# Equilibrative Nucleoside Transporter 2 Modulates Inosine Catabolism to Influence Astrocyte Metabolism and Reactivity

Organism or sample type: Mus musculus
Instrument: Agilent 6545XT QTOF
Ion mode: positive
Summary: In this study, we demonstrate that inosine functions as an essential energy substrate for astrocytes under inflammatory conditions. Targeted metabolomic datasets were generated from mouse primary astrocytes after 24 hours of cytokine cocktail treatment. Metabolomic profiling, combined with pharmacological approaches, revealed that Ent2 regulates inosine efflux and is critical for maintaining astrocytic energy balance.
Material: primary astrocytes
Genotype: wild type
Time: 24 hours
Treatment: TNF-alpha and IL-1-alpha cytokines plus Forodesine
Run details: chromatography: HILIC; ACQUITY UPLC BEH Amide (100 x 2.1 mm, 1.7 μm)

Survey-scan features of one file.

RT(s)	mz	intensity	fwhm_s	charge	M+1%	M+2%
770	124.076	6.3e2	9	-	-	-
771	222.113	3.5e2	18	-	-	-
771	253.141	2.8e2	8	-	-	-
772	619.181	3.0e2	4	-	-	-
772	185.118	3.0e2	9	-	-	-
773	109.065	4.7e2	2	-	-	-
773	239.127	3.7e2	7	-	-	-
773	437.302	2.9e2	5	-	-	-
773	96.080	2.9e2	3	-	-	-
774	137.097	5.0e2	10	-	-	-
774	169.133	4.4e2	12	-	-	-
775	114.092	3.5e2	6	-	-	-
775	255.195	3.0e2	5	-	-	-
776	170.118	3.9e2	43	-	-	-
776	91.054	7.3e2	162	-	-	-
776	195.123	4.8e2	18	-	-	-
777	463.318	3.3e2	15	-	-	-
777	118.122	3.1e2	14	-	-	-
778	110.060	3.0e2	7	-	-	-
779	180.102	3.2e2	4	-	-	-
779	94.065	4.1e2	54	-	-	-
780	128.070	3.5e2	29	-	-	-
780	228.195	2.5e2	4	-	-	-
780	123.055	4.1e2	5	-	-	-
780	251.126	2.5e2	4	-	-	-
781	253.227	4.0e2	61	-	-	-
781	181.132	2.9e2	2	-	-	-
781	79.054	5.6e2	153	-	-	-
781	463.317	3.1e2	3	-	-	-
782	153.138	4.2e2	80	-	-	-
782	107.086	4.8e2	136	-	-	-
782	141.092	3.4e2	8	-	-	-
782	239.127	2.9e2	8	-	-	-
782	180.102	2.8e2	3	-	-	-
783	152.107	3.8e2	13	-	-	-
783	117.110	9.1e2	75	-	-	-
783	181.124	4.3e2	13	-	-	-
783	185.117	3.3e2	4	-	-	-
784	393.286	4.5e2	93	-	-	-
784	234.917	3.7e2	6	-	-	-
784	95.060	3.4e2	9	-	-	-
784	155.108	3.1e2	7	-	-	-
785	102.091	4.0e2	13	-	-	-
785	181.132	3.3e2	5	-	-	-
787	100.083	4.5e2	58	-	-	-
787	84.045	3.2e2	17	-	-	-
787	214.180	4.5e2	55	-	-	-
787	193.122	3.1e2	3	-	-	-
788	85.084	3.4e2	5	-	-	-
789	141.091	2.9e2	8	-	-	-
790	253.142	3.0e2	4	-	-	-
790	184.180	2.9e2	6	-	-	-
791	152.107	3.6e2	7	-	-	-
791	169.133	3.2e2	4	-	-	-
793	123.055	3.6e2	15	-	-	-
793	180.101	3.6e2	7	-	-	-
793	110.096	3.2e2	16	-	-	-
793	234.917	3.0e2	3	-	-	-
794	193.122	3.6e2	3	-	-	-
794	222.113	3.1e2	27	-	-	-
795	128.070	4.0e2	9	-	-	-
795	55.054	4.1e2	3	-	-	-
795	111.044	3.5e2	17	-	-	-
795	88.112	3.0e2	4	-	-	-
796	82.065	3.7e2	7	-	-	-
796	239.128	3.0e2	4	-	-	-
796	109.065	4.1e2	4	-	-	-
796	108.081	2.6e2	4	-	-	-
796	429.241	2.4e2	5	-	-	-
797	112.076	5.0e2	66	-	-	-
797	96.080	3.1e2	5	-	-	-
798	169.133	5.1e2	26	-	-	-
798	125.096	2.9e2	4	-	-	-
799	124.076	6.4e2	17	-	-	-
799	105.954	4.7e2	124	-	-	-
799	155.108	3.5e2	8	-	-	-
799	141.091	3.4e2	3	-	-	-
800	184.180	3.3e2	9	-	-	-
801	130.143	2.8e2	5	-	-	-
803	118.122	4.5e2	38	-	-	-
803	306.857	3.0e2	6	-	-	-
804	127.075	5.4e2	113	-	-	-
804	85.065	3.0e2	5	-	-	-
804	251.126	2.9e2	5	-	-	-
804	112.095	4.2e2	67	-	-	-
805	102.091	2.7e2	6	-	-	-
806	85.084	5.0e2	7	-	-	-
806	463.318	2.9e2	3	-	-	-
807	180.102	3.7e2	4	-	-	-
808	86.060	1.1e3	395	-	-	-
808	96.080	3.2e2	3	-	-	-
808	125.096	2.5e2	3	-	-	-
809	81.070	1.1e3	119	-	-	-
809	55.054	4.0e2	12	-	-	-
809	211.134	2.8e2	4	-	-	-
809	181.124	3.3e2	8	-	-	-
810	94.065	3.7e2	10	-	-	-
811	195.123	5.6e2	46	-	-	-
811	85.065	3.2e2	7	-	-	-
812	239.127	3.1e2	6	-	-	-
812	170.118	3.2e2	9	-	-	-
813	141.092	3.7e2	7	-	-	-
813	123.116	3.0e2	3	-	-	-
814	184.180	3.4e2	3	-	-	-
814	55.054	3.4e2	3	-	-	-
814	306.857	3.2e2	14	-	-	-
815	155.107	4.3e2	2	-	-	-
815	180.102	2.9e2	3	-	-	-
816	102.091	3.7e2	9	-	-	-
816	202.105	3.3e2	9	-	-	-
817	211.135	3.0e2	3	-	-	-
817	111.055	3.3e2	5	-	-	-
818	138.128	3.2e2	14	-	-	-
818	181.125	2.9e2	5	-	-	-
819	94.065	4.2e2	7	-	-	-
820	85.084	3.4e2	7	-	-	-
821	152.070	5.0e2	32	-	-	-
821	110.096	3.2e2	15	-	-	-
821	123.117	3.1e2	4	-	-	-
822	112.076	4.2e2	34	-	-	-
822	211.134	3.3e2	7	-	-	-
823	109.065	3.5e2	13	-	-	-
823	181.132	2.9e2	6	-	-	-
823	485.428	2.6e2	6	-	-	-
824	118.122	3.3e2	15	-	-	-
825	82.065	4.2e2	10	-	-	-
826	222.113	3.9e2	14	-	-	-
826	95.060	3.8e2	10	-	-	-
828	107.086	3.9e2	24	-	-	-
828	169.133	3.3e2	12	-	-	-
829	138.127	3.4e2	8	-	-	-
829	88.112	3.4e2	8	-	-	-
831	372.829	3.3e2	5	-	-	-
831	274.910	3.0e2	5	-	-	-
831	437.097	2.6e2	5	-	-	-
832	124.076	6.4e2	17	-	-	-
832	155.070	2.7e2	3	-	-	-
833	94.065	3.7e2	12	-	-	-
833	113.115	2.8e2	4	-	-	-
834	100.083	3.0e2	9	-	-	-
835	447.343	3.6e2	3	-	-	-
835	125.096	3.2e2	4	-	-	-
836	93.070	3.7e2	15	-	-	-
836	180.102	2.9e2	9	-	-	-
836	184.180	3.8e2	12	-	-	-
837	159.168	3.2e2	29	-	-	-
837	425.363	3.2e2	9	-	-	-
838	195.138	3.7e2	17	-	-	-
838	356.855	3.3e2	12	-	-	-
839	115.076	2.9e2	3	-	-	-
840	449.358	3.4e2	4	-	-	-
840	118.122	4.6e2	10	-	-	-
841	110.096	4.1e2	6	-	-	-
841	222.113	4.0e2	33	-	-	-
841	169.133	2.6e2	6	-	-	-
842	124.076	5.4e2	15	-	-	-
843	75.092	3.0e2	10	-	-	-
843	183.102	3.5e2	13	-	-	-
845	129.102	1.2e3	23	-	-	-
845	127.075	3.3e2	4	-	-	-
846	74.096	1.1e3	33	-	-	-
846	449.356	2.9e2	4	-	-	-
846	79.054	3.4e2	6	-	-	-
847	94.065	5.3e2	14	-	-	-
847	95.060	3.5e2	6	-	-	-
847	84.964	2.9e2	3	-	-	-
847	162.899	2.6e2	13	-	-	-
848	393.286	3.8e2	14	-	-	-
848	174.160	3.4e2	18	-	-	-
848	170.128	3.2e2	8	-	-	-
848	214.180	2.6e2	12	-	-	-
848	115.076	3.6e2	4	-	-	-
850	184.180	3.5e2	22	-	-	-
850	198.196	3.4e2	5	-	-	-
850	112.076	2.8e2	5	-	-	-
851	97.065	4.4e2	2	-	-	-
852	425.362	2.8e2	4	-	-	-
852	123.091	4.1e2	14	-	-	-
853	184.920	3.1e2	5	-	-	-
854	113.115	3.2e2	10	-	-	-
855	159.168	3.4e2	3	-	-	-
855	99.044	3.0e2	3	-	-	-
855	153.091	2.9e2	5	-	-	-
856	118.122	3.4e2	8	-	-	-
857	97.065	5.8e2	4	-	-	-
857	81.913	4.2e2	7	-	-	-
858	156.139	4.5e2	7	-	-	-
859	112.095	3.2e2	7	-	-	-
859	153.138	3.0e2	7	-	-	-
859	113.060	2.9e2	3	-	-	-
860	121.101	3.5e2	13	-	-	-
861	97.065	5.3e2	2	-	-	-
862	483.414	3.1e2	20	-	-	-
862	162.899	2.4e2	4	-	-	-
863	84.964	2.5e2	6	-	-	-
863	176.875	3.6e2	12	-	-	-
863	263.145	3.5e2	16	-	-	-
864	94.065	4.0e2	11	-	-	-
864	78.956	3.5e2	4	-	-	-
864	120.983	3.5e2	6	-	-	-
